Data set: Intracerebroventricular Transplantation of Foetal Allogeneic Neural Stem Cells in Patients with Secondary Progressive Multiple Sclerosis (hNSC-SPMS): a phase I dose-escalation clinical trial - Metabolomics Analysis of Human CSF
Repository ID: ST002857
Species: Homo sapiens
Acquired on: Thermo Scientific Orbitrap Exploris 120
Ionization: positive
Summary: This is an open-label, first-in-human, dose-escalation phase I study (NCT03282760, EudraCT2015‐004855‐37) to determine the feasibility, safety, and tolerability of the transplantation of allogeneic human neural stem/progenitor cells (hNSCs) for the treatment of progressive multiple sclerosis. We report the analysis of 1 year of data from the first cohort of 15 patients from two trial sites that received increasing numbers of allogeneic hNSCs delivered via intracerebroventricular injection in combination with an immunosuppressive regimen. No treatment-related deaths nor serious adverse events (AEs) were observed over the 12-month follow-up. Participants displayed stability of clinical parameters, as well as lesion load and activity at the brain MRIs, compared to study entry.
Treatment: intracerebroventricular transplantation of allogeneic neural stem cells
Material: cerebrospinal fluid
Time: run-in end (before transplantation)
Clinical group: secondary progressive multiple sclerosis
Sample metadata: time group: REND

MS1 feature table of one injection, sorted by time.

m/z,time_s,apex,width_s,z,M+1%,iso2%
109.561,37,1.9e5,1,-,-,-
134.045,37,1.9e5,2,-,-,-
317.072,37,1.8e5,3,-,-,-
92.541,37,1.7e5,2,-,-,-
281.062,37,1.6e5,2,-,-,-
103.051,37,1.6e5,2,-,-,-
424.956,37,1.2e5,2,-,-,-
311.972,37,7.7e4,2,-,-,-
244.052,37,7.6e4,2,-,-,-
304.969,37,6.9e4,2,-,-,-
244.947,37,3.6e5,3,-,-,-
108.073,37,2.7e5,1,-,-,-
119.014,37,2.3e5,2,-,-,-
93.039,37,2.2e5,3,-,-,-
140.526,37,1.6e5,2,-,-,-
80.034,37,1.6e5,3,-,-,-
76.040,37,1.4e5,2,-,-,-
90.046,37,9.8e4,2,-,-,-
161.030,37,9.6e4,2,-,-,-
287.960,37,8.9e4,2,-,-,-
111.558,37,7.9e4,2,-,-,-
74.096,37,7.6e5,4,-,-,-
220.981,37,2.0e5,2,-,-,-
133.097,37,1.8e5,1,-,-,-
116.071,37,9.7e4,2,-,-,-
99.044,37,8.2e4,2,-,-,-
239.016,37,7.5e4,2,-,-,-
130.086,37,2.1e5,2,-,-,-
268.961,38,7.7e5,1,-,-,-
291.976,38,4.2e5,1,-,-,-
404.923,38,4.0e5,1,-,-,-
250.950,38,3.8e5,1,-,-,-
472.910,38,3.3e5,1,-,-,-
270.958,38,2.4e5,1,-,-,-
540.898,38,2.3e5,1,-,-,-
426.917,38,1.7e5,1,-,-,-
284.938,38,1.7e5,2,-,-,-
358.930,38,1.4e5,1,-,-,-
236.907,38,1.4e5,2,-,-,-
290.942,38,1.3e5,1,-,-,-
203.223,38,7.0e4,3,-,-,-
454.912,38,8.3e5,1,1,33,32
658.875,38,8.0e5,2,1,23,19
522.900,38,7.2e5,1,1,36,30
590.887,38,6.4e5,2,1,30,28
714.863,38,4.0e5,2,2,54,-
177.996,38,2.3e5,2,-,-,-
266.927,38,2.3e5,1,-,-,-
727.864,38,1.9e5,2,1,72,-
795.851,38,1.6e5,1,-,-,-
494.905,38,1.3e5,1,-,-,-
931.825,38,1.1e5,1,-,-,-
946.801,38,9.0e4,1,-,-,-
304.894,38,4.5e5,2,-,-,-
782.851,38,4.3e5,2,2,48,-
334.915,38,3.2e5,2,-,-,-
402.902,38,2.9e5,2,-,-,-
470.890,38,2.8e5,2,-,-,-
538.877,38,2.7e5,2,-,-,-
817.345,38,2.6e5,1,-,-,-
372.882,38,2.4e5,2,-,-,-
674.852,38,2.3e5,1,-,-,-
606.865,38,2.3e5,2,-,-,-
742.840,38,2.3e5,2,-,-,-
851.339,38,2.0e5,1,2,96,-
646.876,38,1.9e5,1,-,-,-
885.333,38,1.8e5,1,-,-,-
749.357,38,1.8e5,1,-,-,-
810.827,38,1.7e5,2,-,-,-
681.370,38,1.4e5,1,-,-,-
654.864,38,1.3e5,1,-,-,-
298.187,38,1.3e5,2,-,-,-
908.330,38,1.1e5,2,-,-,-
193.974,38,9.5e4,1,-,-,-
316.971,38,8.3e4,1,-,-,-
152.947,39,4.4e5,2,-,-,-
365.194,39,3.9e5,4,-,-,-
918.825,39,2.8e5,2,2,62,-
688.858,39,2.8e5,1,-,-,-
411.094,39,2.7e5,4,-,-,-
824.832,39,2.7e5,2,-,-,-
440.870,39,2.6e5,2,-,-,-
858.826,39,2.2e5,1,-,-,-
209.078,39,1.9e5,3,-,-,-
892.820,39,1.7e5,1,-,-,-
541.121,39,1.2e5,2,-,-,-
181.083,39,1.1e5,2,-,-,-
929.823,39,9.0e5,1,1,46,-
733.848,39,8.4e5,1,1,21,-
963.816,39,7.8e5,1,-,-,-
952.819,39,6.8e5,2,1,40,-
726.362,39,6.7e5,1,2,106,-
794.349,39,6.3e5,1,2,100,-
873.334,39,6.2e5,1,2,80,-
623.879,39,6.2e5,2,2,37,-
692.368,39,6.0e5,1,2,73,-
828.343,39,5.4e5,1,2,92,-
862.337,39,4.7e5,1,2,126,-
850.838,39,4.5e5,2,1,42,-
896.330,39,4.3e5,1,2,68,-
